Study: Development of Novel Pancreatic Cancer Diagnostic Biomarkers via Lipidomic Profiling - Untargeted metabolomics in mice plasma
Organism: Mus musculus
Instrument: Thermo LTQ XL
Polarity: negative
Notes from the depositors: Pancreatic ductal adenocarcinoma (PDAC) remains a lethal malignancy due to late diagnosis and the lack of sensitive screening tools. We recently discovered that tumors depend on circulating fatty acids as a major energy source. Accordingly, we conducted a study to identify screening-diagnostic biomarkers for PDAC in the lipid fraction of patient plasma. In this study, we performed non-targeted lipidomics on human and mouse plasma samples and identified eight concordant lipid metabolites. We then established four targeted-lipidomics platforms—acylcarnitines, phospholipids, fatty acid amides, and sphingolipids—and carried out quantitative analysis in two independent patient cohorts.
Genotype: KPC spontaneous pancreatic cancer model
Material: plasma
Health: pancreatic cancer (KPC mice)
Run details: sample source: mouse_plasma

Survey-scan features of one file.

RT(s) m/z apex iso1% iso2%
327 115.297 3.9e5 - -
327 77.181 2.7e5 - -
327 93.388 2.4e5 - -
327 93.405 1.9e5 - -
327 106.041 1.7e5 - -
327 373.565 1.5e5 - -
327 93.375 1.5e5 - -
327 101.012 1.3e5 - -
328 877.546 1.1e6 50 15
331 503.327 4.9e5 - -
331 455.283 5.6e5 - -
331 368.314 3.3e5 - -
332 419.307 4.9e6 28 5
332 403.312 1.3e6 25 -
332 439.289 1.9e6 25 33
332 115.293 3.0e5 - -
333 487.332 4.1e5 - -
333 352.319 4.0e5 - -
334 579.385 1.9e5 - -
336 449.317 6.1e5 28 -
337 909.551 9.5e4 - -
338 115.286 1.5e5 - -
338 115.308 1.1e5 - -
338 77.187 1.0e5 - -
338 77.175 1.0e5 - -
338 481.299 9.7e4 - -
339 445.322 9.7e5 30 -
339 369.334 8.3e4 - -
341 77.182 8.5e4 - -
342 885.551 2.2e5 62 -
342 433.322 1.7e5 - -
342 517.343 1.4e5 - -
343 383.350 9.6e4 - -
343 115.297 1.7e5 - -
343 145.926 1.4e5 - -
343 77.182 1.2e5 - -
343 115.317 1.2e5 - -
343 77.193 1.0e5 - -
343 382.330 1.0e5 - -
343 115.274 1.0e5 - -
343 106.040 7.4e4 - -
344 93.389 8.3e4 - -
344 411.381 8.0e4 - -
344 397.365 9.9e4 - -
346 861.551 1.1e5 - -
346 352.319 2.2e6 22 -
346 487.332 1.4e6 28 -
347 145.913 1.2e5 - -
347 77.190 7.9e4 - -
348 473.317 6.7e5 28 -
349 338.304 1.3e6 23 -
349 396.345 2.8e5 - -
349 531.358 2.9e5 38 -
349 324.288 1.2e5 - -
351 879.562 7.1e4 - -
353 369.335 4.7e4 - -
354 383.350 7.5e4 - -
354 439.413 6.9e4 - -
354 285.241 5.1e4 - -
354 77.175 6.9e4 - -
354 425.397 6.8e4 - -
354 77.185 5.9e4 - -
354 887.568 5.4e4 - -
354 313.273 4.9e4 - -
354 299.257 4.7e4 - -
355 139.006 5.3e4 - -
356 398.307 4.4e5 24 -
356 719.581 2.0e5 41 -
356 533.320 2.0e5 34 -
356 729.609 1.8e5 57 -
356 115.282 9.9e4 - -
356 778.562 9.6e4 - -
356 145.907 8.1e4 - -
356 115.302 6.7e4 - -
357 93.380 6.5e4 - -
358 699.613 7.2e4 - -
359 709.641 4.9e4 - -
361 112.985 1.1e5 - -
361 299.257 4.4e4 - -
362 366.335 6.2e5 23 -
362 501.348 4.5e5 36 -
363 115.285 8.9e4 - -
364 370.345 1.6e5 - -
364 550.351 9.1e4 - -
364 643.550 1.8e5 38 -
365 653.579 2.7e5 37 -
365 397.366 8.5e4 - -
367 145.892 5.9e4 - -
369 380.351 1.5e6 25 -
369 515.364 9.2e5 35 -
369 398.307 7.8e5 22 -
369 533.320 3.7e5 30 -
369 115.273 7.0e4 - -
371 414.335 4.7e5 31 -
371 549.348 2.7e5 37 -
371 745.544 9.5e4 - -
371 370.345 1.7e5 30 -
373 332.305 6.3e4 - -
373 465.301 5.3e4 - -
374 467.318 1.7e5 28 -
375 172.966 1.8e5 - -
375 145.909 5.0e4 - -
376 366.335 5.6e5 23 -
376 501.348 4.6e5 32 -
378 173.117 3.6e4 - -
378 229.179 2.9e4 - -
378 257.210 2.9e4 - -
378 327.288 2.8e4 - -
379 112.985 4.2e4 - -
379 760.552 3.8e4 - -
380 397.366 3.3e4 - -
384 77.178 4.5e4 - -
386 380.351 3.7e6 26 3
386 515.364 2.2e6 35 5
386 336.361 9.8e4 - -
386 471.375 7.8e4 - -
386 115.277 5.4e4 - -
388 800.539 4.4e4 - -
390 744.558 2.6e5 43 -
390 698.552 3.7e4 - -
390 93.378 2.8e4 - -
391 850.553 3.4e4 - -
393 160.946 2.3e4 - -
394 192.972 2.2e4 - -
394 285.242 2.2e4 - -
394 465.301 2.1e4 - -
396 174.961 9.1e4 - -
397 186.981 1.2e5 - -
397 250.143 8.2e4 - -
397 206.987 3.9e4 - -
397 110.984 3.7e4 - -
397 138.019 2.7e4 - -
397 239.066 2.7e4 - -
398 826.555 7.5e4 49 -
400 423.300 2.8e4 - -
402 738.502 3.7e4 - -
402 145.893 3.4e4 - -
402 192.972 2.4e4 - -
403 115.274 5.0e4 - -
403 93.374 3.2e4 - -
403 299.257 2.2e4 - -
403 437.316 2.3e4 - -
403 425.397 2.0e4 - -
404 659.508 3.1e4 - -
404 411.382 2.3e4 - -
404 285.241 1.9e4 - -
404 747.559 1.5e5 41 -
406 145.897 2.6e4 - -
408 851.557 2.5e4 - -
410 850.554 5.2e4 - -
410 102.975 1.8e5 - -
410 513.347 8.3e4 29 -
410 539.346 3.6e4 - -
411 152.994 1.8e4 - -
412 206.987 3.0e4 - -
412 327.230 2.6e4 - -
413 762.503 1.2e5 48 -
413 115.281 2.1e4 - -
416 582.505 3.3e5 39 7
416 826.554 6.3e4 48 -
416 356.278 3.3e4 - -
416 536.501 3.3e4 - -
419 152.994 1.7e4 - -
420 738.502 6.0e4 43 -
420 171.019 1.3e4 - -
422 110.984 4.5e4 - -
424 802.554 7.9e4 48 -
427 764.517 4.4e4 48 -
427 299.257 1.0e4 - -
429 714.503 1.7e5 38 -
429 77.180 1.9e4 - -
429 93.380 1.8e4 - -
434 828.569 5.7e4 52 -
435 77.173 2.1e4 - -
436 186.981 8.6e4 - -
436 206.987 3.7e4 - -
437 174.961 1.0e5 - -
438 740.518 4.9e5 41 -
440 495.319 7.1e5 31 -
440 521.328 6.8e5 29 -
440 411.381 1.9e5 - -
440 772.523 1.8e5 - -
440 112.985 1.7e5 - -
440 271.226 1.6e5 - -
440 355.319 1.4e5 - -
440 439.412 1.3e5 - -
442 341.303 1.3e5 - -
442 145.914 2.0e5 - -
443 469.321 1.2e6 27 -
443 764.517 2.6e5 - -
443 285.241 1.4e5 - -
444 722.507 1.7e6 43 10
444 102.975 2.1e5 - -
444 303.231 1.8e5 - -
444 257.210 1.2e5 - -
445 299.257 1.7e5 - -
445 327.288 1.4e5 - -
445 748.522 3.1e5 45 -
445 515.437 1.9e5 - -
445 313.272 1.5e5 - -
